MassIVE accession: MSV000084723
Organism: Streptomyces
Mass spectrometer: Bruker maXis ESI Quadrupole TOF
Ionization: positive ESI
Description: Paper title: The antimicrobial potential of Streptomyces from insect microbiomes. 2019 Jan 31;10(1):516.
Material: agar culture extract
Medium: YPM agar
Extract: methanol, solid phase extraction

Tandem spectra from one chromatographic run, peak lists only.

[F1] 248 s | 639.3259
**large (>25%)** 496.7598 / 497.2614
**small (<25%)** 497.7612 / 353.2186 / 612.3076 / 411.7254 / 613.3085 / 555.2867 / 412.2265 / 381.2122 / 286.1390 / 553.3036 / 498.2736 / 440.2342 / 438.2290 / 496.8906 / 258.1446 / 553.8114

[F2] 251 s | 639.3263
**large (>25%)** 496.7596 / 497.2607
**small (<25%)** 258.1445 / 612.3084 / 411.7260 / 497.7617 / 555.2872 / 639.3233 / 286.1397 / 381.2126 / 353.2175 / 613.3095 / 412.7244 / 438.2318 / 183.1489 / 410.2368 / 553.2990 / 556.2919 / 382.2164 / 268.1282 / 440.2365 / 498.2649

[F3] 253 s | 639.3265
**large (>25%)** 496.7589 / 497.2606
**small (<25%)** 497.7641 / 612.3072 / 258.1443 / 412.2278 / 498.2657 / 411.7246 / 613.3105 / 555.2855 / 286.1394 / 553.3077 / 381.2134 / 353.2187 / 412.7265 / 639.3335 / 268.1271 / 259.1483 / 456.2016

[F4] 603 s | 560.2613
**large (>25%)** 560.2613
**small (<25%)** 560.3615

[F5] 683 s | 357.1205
**large (>25%)** 357.1200
**small (<25%)** 215.1793 / 339.2673 / 181.1242 / 221.1554 / 195.1398 / 261.1845 / 275.2004 / 321.2545 / 249.1867 / 149.1348 / 247.1694 / 189.1651 / 209.1542 / 229.1957 / 340.2700 / 243.2123 / 193.1212 / 161.1361 / 203.1818 / 263.1987

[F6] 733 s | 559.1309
**large (>25%)** 559.1302
**small (<25%)** 223.0643 / 207.0332 / 356.0698 / 266.9989 / 357.0678 / 267.9995 / 355.0689 / 281.0514 / 282.0524 / 268.9972 / 283.0486 / 208.0341 / 224.0652 / 209.0305 / 225.0618 / 358.0688 / 284.0495 / 285.0104 / 341.0197 / 343.0156 / 359.0650

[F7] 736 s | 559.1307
**large (>25%)** 559.1292
**small (<25%)** 355.0685 / 357.0663 / 266.9985 / 281.0508 / 356.0698 / 267.9994 / 207.0331 / 283.0488 / 282.0521 / 223.0644 / 224.0637 / 268.9962 / 208.0335 / 225.0623 / 209.0311 / 359.0656 / 358.0697 / 284.0489 / 299.0593 / 225.0430 / 226.0431

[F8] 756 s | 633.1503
**large (>25%)** 633.1491
**small (<25%)** 355.0693 / 356.0699 / 266.9991 / 357.0674 / 281.0512 / 223.0645 / 207.0332 / 341.0174 / 268.9968 / 267.9995 / 282.0516 / 342.0174 / 224.0651 / 343.0150 / 283.0490 / 225.0619 / 358.0675 / 208.0339 / 209.0312 / 147.0679 / 285.0099

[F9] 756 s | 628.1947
**large (>25%)** 355.0696 / 266.9992 / 281.0511 / 223.0644 / 341.0174
**small (<25%)** 356.0699 / 207.0331 / 357.0672 / 267.9998 / 282.0517 / 342.0177 / 285.0096 / 268.9966 / 299.0612 / 224.0645 / 283.0490 / 371.1006 / 343.0154 / 429.0868 / 147.0679 / 208.0337 / 149.0472

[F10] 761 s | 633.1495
**large (>25%)** 633.1479
**small (<25%)** 355.0690 / 266.9993 / 281.0506 / 223.0637 / 357.0677 / 341.0158 / 356.0700 / 268.9977 / 343.0153 / 282.0518 / 268.0001 / 283.0495 / 207.0331 / 342.0158 / 285.0105 / 359.0263 / 226.9507 / 359.0659 / 208.0350 / 358.0682 / 149.0463

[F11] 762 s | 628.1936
**large (>25%)** 355.0695 / 266.9991 / 223.0640 / 281.0509 / 341.0164
**small (<25%)** 356.0691 / 207.0321 / 357.0678 / 267.9996 / 342.0182 / 358.0674 / 282.0519 / 299.0624 / 208.0345 / 371.0998 / 149.0491 / 268.9976 / 216.9415 / 225.0423 / 283.0504 / 343.0155 / 429.0851

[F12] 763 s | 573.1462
**large (>25%)** 573.1455
**small (<25%)** 237.0801 / 281.0515 / 207.0340 / 238.0805 / 355.0691 / 239.0771 / 283.0480 / 282.0521 / 267.0005 / 357.0657 / 356.0711 / 268.9952 / 299.0605 / 359.0651 / 225.0449 / 223.0642 / 327.9658 / 209.0340

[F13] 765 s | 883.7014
**large (>25%)** 883.7000 / 881.7023
**small (<25%)** 226.9511 / 200.9543

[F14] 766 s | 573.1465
**large (>25%)** 573.1450
**small (<25%)** 237.0798 / 281.0508 / 238.0803 / 266.9992 / 282.0519 / 355.0691 / 283.0489 / 357.0670 / 207.0334 / 356.0693 / 239.0775 / 223.0640 / 268.9962 / 267.9997 / 284.0490 / 147.0682 / 341.0172 / 224.0652 / 342.0168 / 358.0674 / 299.0613

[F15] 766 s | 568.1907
**large (>25%)** 281.0510 / 237.0797 / 355.0689 / 266.9990 / 223.0640 / 207.0329
**small (<25%)** 282.0513 / 356.0694 / 238.0807 / 341.0166 / 147.0681 / 283.0488 / 299.0608 / 326.9655 / 267.9991 / 357.0667 / 239.0771 / 415.0346 / 268.9977 / 207.0690 / 221.0847 / 342.0196

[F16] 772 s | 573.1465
**large (>25%)** 573.1445
**small (<25%)** 301.2106 / 237.0797 / 282.0532 / 266.9966 / 283.0497 / 238.0783 / 281.0522 / 239.0819 / 223.0636 / 268.0013 / 158.9651 / 356.0689 / 355.0655 / 357.0673 / 207.0319 / 226.9540

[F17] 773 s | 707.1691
**large (>25%)** 707.1681
**small (<25%)** 355.0693 / 356.0700 / 341.0174 / 281.0512 / 357.0675 / 266.9992 / 223.0644 / 342.0175 / 343.0154 / 282.0517 / 207.0335 / 267.9995 / 283.0488 / 268.9969 / 358.0676 / 430.0885 / 224.0646 / 429.0866 / 147.0681 / 225.0620 / 431.0859

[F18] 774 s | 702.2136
**large (>25%)** 355.0694 / 341.0175 / 281.0510 / 266.9990
**small (<25%)** 223.0644 / 356.0699 / 207.0331 / 357.0671 / 342.0175 / 429.0876 / 282.0513 / 343.0153 / 267.9994 / 371.1005 / 147.0683 / 359.0271 / 285.0096 / 299.0616 / 283.0492 / 297.0817 / 430.0882 / 224.0650

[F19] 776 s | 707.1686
**large (>25%)** 707.1674
**small (<25%)** 355.0691 / 356.0695 / 281.0508 / 266.9991 / 341.0174 / 357.0674 / 223.0641 / 342.0178 / 282.0516 / 343.0151 / 207.0330 / 267.9993 / 283.0488 / 268.9969 / 358.0668 / 224.0654 / 147.0678 / 359.0274 / 429.0869 / 430.0875 / 431.0845

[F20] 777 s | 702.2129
**large (>25%)** 355.0690 / 341.0171 / 281.0507 / 266.9986 / 223.0640 / 356.0695
**small (<25%)** 357.0672 / 207.0331 / 342.0175 / 429.0869 / 282.0514 / 267.9995 / 343.0144 / 147.0680 / 371.0993 / 359.0271 / 283.0487 / 224.0649 / 268.9954 / 430.0880 / 299.0612 / 221.0850

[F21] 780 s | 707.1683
**large (>25%)** 707.1666
**small (<25%)** 355.0690 / 356.0694 / 341.0174 / 342.0168 / 357.0671 / 281.0503 / 266.9975 / 223.0644 / 282.0514 / 343.0144 / 207.0332 / 267.9989 / 283.0474 / 268.9966 / 225.0611 / 224.0644 / 430.0872 / 431.0850 / 413.2634 / 344.0146 / 285.0085

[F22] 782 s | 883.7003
**large (>25%)** 883.6993 / 881.7028
**small (<25%)** 413.2648 / 226.9501 / 881.6148 / 414.2652 / 200.9533

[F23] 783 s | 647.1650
**large (>25%)** 647.1637
**small (<25%)** 355.0688 / 266.9989 / 356.0699 / 237.0795 / 281.0511 / 357.0668 / 341.0171 / 239.0768 / 238.0802 / 283.0481 / 267.9988 / 282.0524 / 342.0164 / 223.0646 / 343.0158 / 174.9552 / 285.0089 / 358.0684 / 207.0327 / 240.0774 / 268.9973

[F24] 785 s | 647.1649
**large (>25%)** 647.1644
**small (<25%)** 355.0691 / 237.0798 / 356.0695 / 266.9991 / 357.0672 / 281.0510 / 341.0170 / 267.9997 / 282.0513 / 238.0803 / 207.0332 / 268.9969 / 239.0774 / 342.0175 / 283.0484 / 343.0150 / 358.0672 / 223.0646 / 221.0847 / 299.0621 / 147.0680

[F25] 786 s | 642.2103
**large (>25%)** 355.0691 / 237.0796 / 266.9991 / 281.0509 / 341.0171
**small (<25%)** 356.0695 / 357.0670 / 223.0639 / 207.0331 / 238.0806 / 282.0516 / 342.0175 / 267.9994 / 221.0847 / 268.9965 / 285.0093 / 147.0682 / 283.0486 / 299.0610 / 239.0777 / 429.0878 / 371.1008

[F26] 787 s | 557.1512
**large (>25%)** 557.1501
**small (<25%)** 281.0508 / 283.0478 / 357.0663 / 356.0685 / 282.0511 / 223.0642 / 207.0336 / 266.9992 / 216.9413 / 268.0002 / 355.0699 / 268.9989 / 343.0151 / 221.0852 / 224.0667 / 208.0346 / 342.0179 / 341.0166 / 358.0664 / 148.9559 / 147.0666

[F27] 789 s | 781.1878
**large (>25%)** 781.1863
**small (<25%)** 355.0693 / 281.0511 / 341.0175 / 356.0698 / 357.0673 / 266.9991 / 342.0177 / 223.0645 / 343.0153 / 282.0514 / 283.0490 / 207.0334 / 429.0870 / 267.9994 / 371.1008 / 147.0683 / 430.0876 / 358.0676 / 268.9971 / 224.0653 / 372.1020

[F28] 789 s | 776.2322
**large (>25%)** 355.0691 / 341.0169 / 281.0510 / 266.9987
**small (<25%)** 356.0694 / 223.0641 / 357.0669 / 429.0864 / 342.0172 / 207.0327 / 371.0997 / 282.0510 / 147.0680 / 343.0150 / 267.9991 / 299.0619 / 283.0482 / 415.0351 / 359.0276 / 430.0879 / 297.0826 / 221.0845

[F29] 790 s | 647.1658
**large (>25%)** 647.1631
**small (<25%)** 355.0690 / 237.0799 / 266.9987 / 281.0503 / 356.0685 / 357.0667 / 238.0800 / 267.9988 / 341.0165 / 282.0499 / 268.9959 / 283.0491 / 239.0784 / 342.0174 / 174.9547 / 207.0329 / 200.9525 / 223.0637 / 358.0683 / 221.0843 / 343.0159

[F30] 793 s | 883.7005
**large (>25%)** 883.6996 / 881.7062
**small (<25%)** 200.9538 / 158.9653 / 226.9514 / 336.9269

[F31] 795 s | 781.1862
**large (>25%)** 781.1846
**small (<25%)** 355.0692 / 357.0667 / 356.0688 / 281.0520 / 341.0171 / 223.0644 / 343.0144 / 266.9981 / 342.0169 / 371.0993 / 283.0479 / 429.0870 / 282.0510 / 207.0321 / 267.9991 / 225.0607 / 268.9961 / 221.0857 / 359.0265 / 372.0983 / 299.0616

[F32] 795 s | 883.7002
**large (>25%)** 883.6988 / 881.7020
**small (<25%)** 200.9531 / 226.9527 / 158.9655 / 519.3843

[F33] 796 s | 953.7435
**large (>25%)** 953.7435
**small (<25%)** 297.2973 / 237.0815 / 200.9544 / 226.9524 / 445.3357 / 158.9656 / 529.4265 / 277.1473 / 315.3069 / 238.0829 / 697.6140

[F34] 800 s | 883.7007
**large (>25%)** 883.6983 / 881.7011
**small (<25%)** 226.9507 / 200.9530 / 336.9236 / 439.2143 / 772.6705 / 174.9549

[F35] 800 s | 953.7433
**large (>25%)** 953.7428
**small (<25%)** 226.9514 / 297.2963 / 237.0808 / 949.8185 / 200.9534 / 242.9457 / 445.3398 / 382.3906 / 549.1892 / 315.3051 / 530.4308 / 529.4279

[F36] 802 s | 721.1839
**large (>25%)** 721.1830
**small (<25%)** 355.0694 / 237.0795 / 356.0699 / 341.0178 / 357.0669 / 342.0181 / 281.0509 / 266.9991 / 343.0154 / 238.0804 / 282.0515 / 223.0646 / 267.9995 / 239.0771 / 283.0483 / 207.0332 / 429.0874 / 268.9968 / 358.0684 / 430.0888 / 147.0685

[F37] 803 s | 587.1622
**large (>25%)** 237.0802 / 587.1615 / 238.0813 / 239.0779
**small (<25%)** 207.0702 / 174.9546 / 554.3679 / 208.0723 / 240.0789 / 312.0999 / 313.0971 / 311.0989 / 200.9529 / 310.9256 / 554.8712 / 205.0534 / 242.9410 / 209.0681 / 216.9420

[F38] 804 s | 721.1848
**large (>25%)** 721.1828
**small (<25%)** 355.0690 / 237.0796 / 341.0171 / 356.0695 / 342.0174 / 357.0667 / 266.9987 / 281.0508 / 343.0154 / 238.0805 / 239.0771 / 282.0514 / 267.9993 / 207.0332 / 283.0483 / 223.0644 / 430.0877 / 268.9962 / 358.0674 / 429.0876 / 147.0678

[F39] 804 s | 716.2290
**large (>25%)** 355.0690 / 341.0171 / 237.0796 / 281.0508 / 266.9989
**small (<25%)** 356.0696 / 342.0173 / 429.0872 / 357.0670 / 207.0331 / 223.0640 / 343.0147 / 238.0805 / 359.0275 / 282.0513 / 267.9993 / 147.0678 / 371.0999 / 221.0844 / 430.0882 / 239.0770 / 283.0483

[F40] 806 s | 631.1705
**large (>25%)** 631.1693
**small (<25%)** 355.0693 / 357.0671 / 281.0510 / 266.9994 / 356.0697 / 223.0644 / 341.0175 / 267.9992 / 207.0324 / 282.0510 / 283.0482 / 342.0172 / 343.0151 / 268.9968 / 358.0674 / 285.0092 / 224.0651 / 208.0329 / 225.0622 / 344.0154 / 359.0646

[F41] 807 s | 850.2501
**large (>25%)** 355.0692 / 341.0172 / 281.0511 / 356.0698
**small (<25%)** 266.9989 / 429.0869 / 357.0668 / 223.0642 / 371.1002 / 342.0172 / 282.0515 / 343.0149 / 207.0333 / 147.0677 / 430.0887 / 431.0841 / 221.0845 / 359.0282 / 283.0488 / 297.0818 / 372.1017 / 267.9995

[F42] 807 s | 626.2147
**large (>25%)** 355.0692 / 281.0510 / 266.9995 / 223.0644 / 341.0172 / 207.0333 / 356.0697
**small (<25%)** 282.0515 / 357.0677 / 342.0178 / 268.0000 / 268.9959 / 283.0482 / 299.0611 / 147.0681 / 225.0441 / 343.0151 / 285.0092 / 224.0644 / 358.0683 / 216.9423 / 371.1010

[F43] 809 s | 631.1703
**large (>25%)** 631.1688
**small (<25%)** 355.0684 / 281.0511 / 356.0700 / 266.9995 / 357.0672 / 282.0509 / 223.0645 / 342.0170 / 341.0170 / 207.0335 / 343.0153 / 267.9993 / 268.9959 / 283.0489 / 224.0637 / 208.0336 / 147.0681 / 225.0615 / 358.0682 / 300.0613 / 226.9514

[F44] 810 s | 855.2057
**large (>25%)** 855.2042 / 355.0694
**small (<25%)** 356.0699 / 281.0508 / 341.0174 / 357.0669 / 266.9995 / 342.0190 / 343.0144 / 207.0339 / 429.0887 / 223.0636 / 282.0522 / 371.1001 / 441.2978 / 283.0491 / 147.0677 / 372.1009 / 431.0862 / 358.0667 / 226.9518 / 430.0883

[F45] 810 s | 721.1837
**large (>25%)** 721.1836
**small (<25%)** 355.0699 / 237.0799 / 341.0172 / 266.9992 / 357.0676 / 356.0700 / 342.0183 / 281.0504 / 343.0151 / 282.0516 / 207.0336 / 238.0817 / 310.9277 / 268.0005 / 239.0774 / 378.9171 / 285.0092 / 268.9950 / 223.0640 / 358.0667 / 430.0865

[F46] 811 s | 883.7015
**large (>25%)** 883.7004
**small (<25%)** 881.7041 / 783.6859 / 226.9539

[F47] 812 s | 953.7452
**large (>25%)** 953.7426
**small (<25%)** 237.0791 / 297.2954 / 226.9531 / 200.9544 / 530.4252 / 529.4227 / 950.8114 / 381.3888 / 298.2988 / 207.0685 / 367.3722 / 158.9668 / 179.0023 / 446.3352 / 193.0553 / 311.3091 / 698.6071

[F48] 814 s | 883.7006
**large (>25%)** 883.6995 / 881.7042
**small (<25%)** 226.9541 / 158.9660 / 546.8637 / 783.6854 / 200.9525 / 771.6658

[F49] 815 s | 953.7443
**large (>25%)** 953.7433
**small (<25%)** 237.0798 / 238.0824 / 311.3129 / 200.9529 / 263.0941 / 297.2958 / 239.0771 / 226.9520 / 950.8248 / 298.3008 / 951.7252 / 445.3344 / 179.0043 / 529.4329 / 949.8231 / 530.4313

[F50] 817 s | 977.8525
**large (>25%)** 977.8516
**small (<25%)** 226.9512 / 938.8604 / 158.9655 / 939.8618 / 940.8575

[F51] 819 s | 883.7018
**large (>25%)** 883.6998 / 881.7028
**small (<25%)** 226.9510 / 200.9530 / 783.6921 / 772.6708

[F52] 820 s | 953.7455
**large (>25%)** 953.7434 / 237.0797
**small (<25%)** 238.0808 / 239.0782 / 311.1000 / 163.0640 / 529.4270 / 297.2976 / 207.0707 / 226.9511 / 200.9533 / 179.0030 / 311.3145 / 447.3399 / 193.0568 / 312.3150 / 251.2753 / 216.9433 / 949.8248 / 312.1008 / 341.0156 / 355.0724

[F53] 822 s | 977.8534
**large (>25%)** 977.8513
**small (<25%)** 974.2321 / 973.2305 / 975.2293 / 976.2296 / 938.8676 / 158.9652 / 226.9534 / 355.0703 / 937.8600 / 200.9537 / 939.8618 / 179.0004

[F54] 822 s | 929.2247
**large (>25%)** 929.2241 / 355.0694
**small (<25%)** 341.0175 / 356.0700 / 357.0671 / 281.0512 / 266.9990 / 429.0876 / 342.0182 / 343.0154 / 223.0639 / 430.0886 / 371.1005 / 282.0519 / 431.0859 / 207.0337 / 372.1007 / 283.0484 / 268.0002 / 358.0680 / 147.0682 / 373.0983

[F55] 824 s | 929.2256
**large (>25%)** 929.2236 / 355.0693
**small (<25%)** 356.0698 / 341.0172 / 357.0673 / 281.0510 / 266.9993 / 342.0176 / 429.0879 / 343.0157 / 371.1006 / 223.0643 / 430.0882 / 282.0515 / 358.0678 / 431.0863 / 207.0335 / 372.1003 / 283.0492 / 267.9989 / 147.0679 / 221.0854

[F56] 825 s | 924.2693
**large (>25%)** 355.0693 / 341.0170 / 281.0509 / 356.0698
**small (<25%)** 266.9990 / 429.0872 / 357.0672 / 342.0176 / 371.1001 / 223.0643 / 430.0878 / 343.0155 / 282.0517 / 207.0330 / 431.0854 / 221.0848 / 372.1013 / 147.0679 / 283.0492 / 267.9991 / 359.0278 / 285.0081

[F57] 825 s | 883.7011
**large (>25%)** 883.6985
**small (<25%)** 881.7046 / 341.0166 / 355.0686 / 281.0507 / 226.9511 / 147.0675 / 429.0877 / 478.8772 / 266.9990 / 158.9671 / 200.9539

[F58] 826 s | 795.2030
**large (>25%)** 795.2020
**small (<25%)** 355.0694 / 237.0796 / 281.0510 / 341.0174 / 356.0699 / 357.0670 / 266.9992 / 342.0176 / 282.0515 / 343.0151 / 238.0805 / 429.0876 / 283.0493 / 267.9991 / 207.0332 / 147.0681 / 239.0778 / 223.0650 / 371.0999 / 430.0889 / 221.0850

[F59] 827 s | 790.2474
**large (>25%)** 355.0694 / 341.0172 / 237.0797 / 281.0509 / 356.0699 / 266.9991
**small (<25%)** 357.0670 / 342.0176 / 429.0871 / 282.0519 / 238.0798 / 207.0333 / 371.1002 / 343.0153 / 147.0678 / 223.0641 / 415.0359 / 221.0849 / 267.9991 / 299.0618 / 359.0281 / 430.0879

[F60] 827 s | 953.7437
**large (>25%)** 953.7434
**small (<25%)** 237.0796 / 238.0800 / 239.0787 / 297.2971 / 541.1125 / 226.9521 / 200.9527 / 336.9268 / 531.4260 / 281.0493 / 311.3147

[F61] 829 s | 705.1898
**large (>25%)** 705.1882
**small (<25%)** 355.0694 / 356.0699 / 281.0512 / 341.0172 / 357.0674 / 266.9994 / 342.0181 / 282.0513 / 223.0646 / 267.9996 / 343.0159 / 207.0334 / 268.9975 / 283.0492 / 358.0671 / 430.0871 / 147.0682 / 224.0649 / 208.0343 / 285.0095 / 299.0616

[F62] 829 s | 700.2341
**large (>25%)** 355.0695 / 281.0512 / 341.0174 / 266.9993 / 356.0702
**small (<25%)** 223.0642 / 207.0333 / 357.0675 / 342.0180 / 282.0518 / 267.9998 / 429.0885 / 371.1009 / 283.0480 / 147.0678 / 299.0610 / 343.0150 / 359.0281 / 268.9968 / 285.0089 / 297.0826 / 224.0656

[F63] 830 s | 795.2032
**large (>25%)** 795.2011 / 355.0693
**small (<25%)** 237.0797 / 281.0507 / 341.0164 / 356.0701 / 357.0657 / 266.9983 / 342.0181 / 343.0146 / 283.0481 / 147.0694 / 429.0855 / 282.0507 / 238.0809 / 223.0644 / 358.0672 / 207.0338 / 267.9994 / 239.0781 / 430.0884 / 431.0882
